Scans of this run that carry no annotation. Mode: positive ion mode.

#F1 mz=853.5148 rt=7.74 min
853.509 999
851.528 184
851.012 126
850.493 128
849.552 49
311.286 65
310.287 139
309.280 535
177.114 78
133.083 194

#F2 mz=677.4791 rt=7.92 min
677.479 999
312.296 62
311.295 141
133.088 57

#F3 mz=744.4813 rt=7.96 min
742.458 135
741.961 170
741.455 205
701.103 171
635.463 183
313.302 127
312.296 250
311.292 999
133.085 250

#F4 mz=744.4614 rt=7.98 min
744.454 999
742.460 44
741.940 65
741.441 97
635.463 56
423.247 41
312.298 116
311.293 392
221.138 42
177.112 81
133.085 69
89.061 62

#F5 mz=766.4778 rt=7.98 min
766.468 999
764.950 43
763.953 57
763.469 45
312.299 82
311.294 459
177.112 65
133.086 123
89.061 116

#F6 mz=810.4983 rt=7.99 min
810.496 999
808.490 98
807.981 51
807.495 83
569.316 50
312.296 48
311.294 349
177.109 41
133.087 104

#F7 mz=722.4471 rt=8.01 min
722.442 999
720.932 50
719.934 41
719.428 40
312.297 128
311.293 380
89.061 90

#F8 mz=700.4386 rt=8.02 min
698.415 126
697.920 211
697.417 243
313.306 123
312.297 309
311.294 999
269.248 158
133.083 210

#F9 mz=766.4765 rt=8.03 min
766.468 999
764.964 38
764.467 63
763.961 95
763.460 83
525.290 25
393.203 22
331.175 25
312.298 109
311.295 502
287.144 24
267.267 29
177.111 32
133.086 133
89.061 61

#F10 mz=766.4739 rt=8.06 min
766.469 999
764.457 43
763.962 80
763.445 60
722.444 15
700.434 17
678.430 23
481.263 26
393.209 27
313.302 18
312.298 75
311.294 440
305.157 20
261.132 15
217.104 15
177.112 25
133.085 94
113.058 17
89.061 44

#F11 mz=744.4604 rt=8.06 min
744.456 999
742.952 25
742.456 29
741.942 43
741.446 64
597.290 18
437.235 30
419.227 17
393.208 23
375.204 16
312.297 98
311.296 436
309.662 15
309.274 16
243.122 17
177.110 37
133.085 74
89.061 43

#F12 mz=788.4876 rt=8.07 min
788.482 999
786.973 20
786.482 47
785.969 47
785.477 108
766.472 18
722.943 36
722.442 29
700.436 16
525.291 19
481.264 37
437.234 20
393.212 15
313.303 17
312.300 119
311.294 422
287.154 18
283.177 18
199.093 27
177.111 58
133.085 83
89.059 27

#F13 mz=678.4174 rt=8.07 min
678.416 999
675.915 50
675.411 85
312.297 76
311.294 495
177.112 35
133.085 80
89.059 34

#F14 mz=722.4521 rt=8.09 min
722.442 999
720.947 14
720.438 54
719.936 53
719.429 52
393.208 16
312.298 97
311.294 439
177.112 33
133.086 74
89.060 64

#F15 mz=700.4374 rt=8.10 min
700.431 999
698.935 22
698.416 24
697.923 45
697.425 72
481.263 20
437.237 27
349.184 24
312.298 86
311.295 490
311.240 17
243.124 22
177.113 51
133.085 95
111.046 17
89.060 46

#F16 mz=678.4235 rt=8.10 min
676.412 61
675.908 225
675.399 159
349.181 59
312.302 75
311.294 999
243.123 60
177.116 79
133.085 127
89.058 95

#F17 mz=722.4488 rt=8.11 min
722.442 999
720.429 39
719.927 43
719.428 43
575.780 12
437.236 23
419.226 15
375.201 15
313.301 18
312.298 75
311.295 467
287.146 14
133.085 92
131.066 14
89.060 61

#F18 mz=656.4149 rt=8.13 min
656.405 999
654.397 60
653.889 90
653.395 98
393.208 35
313.299 34
312.300 106
311.294 542
309.281 34
177.112 42
133.088 64
89.059 59

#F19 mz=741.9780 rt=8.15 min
700.929 36
656.415 31
482.255 26
437.233 37
375.201 34
331.180 39
312.300 167
311.294 999
309.278 28
287.157 27
267.266 37
261.127 27
177.115 50
155.071 33
137.059 27
133.086 131
95.086 39
89.060 64

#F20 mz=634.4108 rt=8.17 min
631.880 160
631.372 184
519.253 55
375.184 55
349.185 84
312.299 161
311.294 999
243.122 99
195.126 53
177.112 55
133.086 114
89.057 62

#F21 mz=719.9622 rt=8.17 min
717.469 90
678.921 31
577.505 31
481.271 36
437.235 37
375.198 37
331.176 44
312.294 204
311.295 999
267.266 32
199.092 30
177.115 47
133.086 172
111.045 46
89.063 75

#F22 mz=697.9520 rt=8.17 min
481.280 30
437.234 33
312.299 183
311.294 999
177.113 51
137.134 30
133.086 230
131.074 32
89.061 46

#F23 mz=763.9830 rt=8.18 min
761.494 81
760.484 38
700.436 45
678.921 49
678.422 50
553.278 30
331.167 35
313.304 31
312.297 228
312.246 33
311.293 999
311.249 40
177.107 36
133.085 163
89.060 45

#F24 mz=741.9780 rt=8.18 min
678.937 38
481.267 50
437.238 33
419.221 35
375.199 39
312.298 199
311.294 999
177.113 81
133.085 220
131.075 36
89.059 34

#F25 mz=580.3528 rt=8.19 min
580.354 999
577.359 36
311.292 96
310.285 65
309.278 246
89.060 38

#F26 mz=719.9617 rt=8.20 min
717.475 120
716.456 94
656.407 46
578.520 43
577.520 83
331.177 43
312.300 238
311.296 999
221.137 37
177.112 69
155.073 34
133.087 112
89.059 33
87.044 35

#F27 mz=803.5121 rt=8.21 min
803.513 999
801.994 22
782.438 16
766.982 24
766.473 30
744.966 33
744.446 36
722.441 32
678.423 16
313.307 17
312.301 26
311.293 105

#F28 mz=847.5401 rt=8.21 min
847.539 999
788.978 25
767.473 30
766.468 47
722.452 31
700.409 22
311.295 45
284.271 24
283.265 124

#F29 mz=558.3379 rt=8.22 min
558.336 999
555.384 48
555.326 43
309.280 196

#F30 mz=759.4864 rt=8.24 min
759.487 999
722.443 26
700.930 73
700.430 56
678.923 50
678.415 27
311.294 83
133.084 35

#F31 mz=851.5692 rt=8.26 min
851.571 999
849.551 34
848.540 58
847.523 19
766.460 21
744.453 21
722.947 17
311.298 20
284.266 29
283.262 58

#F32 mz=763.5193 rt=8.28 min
763.519 999
761.500 24
760.486 53
312.298 28
311.296 76
284.273 16
283.268 17

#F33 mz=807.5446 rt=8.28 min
807.543 999
805.531 26
804.510 27
803.508 18
722.445 17
283.256 26

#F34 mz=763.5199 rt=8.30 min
763.517 999
761.483 16
760.483 35
678.910 14
312.303 17
311.298 24
284.264 32
133.088 15

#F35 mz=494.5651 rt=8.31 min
494.566 999
492.309 35
309.280 120

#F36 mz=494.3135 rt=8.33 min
494.311 999
363.170 744
309.282 374

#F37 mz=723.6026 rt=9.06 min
723.602 999
479.139 14

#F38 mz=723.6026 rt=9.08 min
723.683 19
723.601 999

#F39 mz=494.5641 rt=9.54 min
494.567 999

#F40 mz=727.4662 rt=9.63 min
727.471 999
475.283 63

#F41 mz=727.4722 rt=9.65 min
727.472 999
704.967 94
704.469 91
87.044 56

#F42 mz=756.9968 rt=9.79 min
756.992 999
755.462 97
733.487 56

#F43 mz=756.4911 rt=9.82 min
756.490 999
87.043 55

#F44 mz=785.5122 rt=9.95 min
785.513 999
649.410 53
200.128 52

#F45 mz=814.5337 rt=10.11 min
814.532 999
707.455 60
649.414 106
591.375 58
533.333 73
475.290 55
99.080 49
87.044 51

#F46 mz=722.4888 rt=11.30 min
686.439 203
685.435 586
685.360 31
665.461 109
664.452 285
663.454 802
663.375 35
609.403 63
608.396 387
607.392 999
553.336 48
552.335 370
551.328 898
497.288 28
496.269 237
495.266 649
440.209 53
439.204 145

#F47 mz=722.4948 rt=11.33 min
686.438 93
685.436 626
685.357 37
665.462 64
664.456 284
663.455 675
609.391 100
608.396 374
607.392 999
553.335 55
552.334 268
551.329 772
497.274 27
496.270 251
495.267 547
439.207 115

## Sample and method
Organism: Leptospira
Acquired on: maXis
This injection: strain: Manilae; medium: minimal medium; method: C18 LC-MS/MS positive mode, maXis
Study: Leptospira-media-test
Keywords: Leptospira media
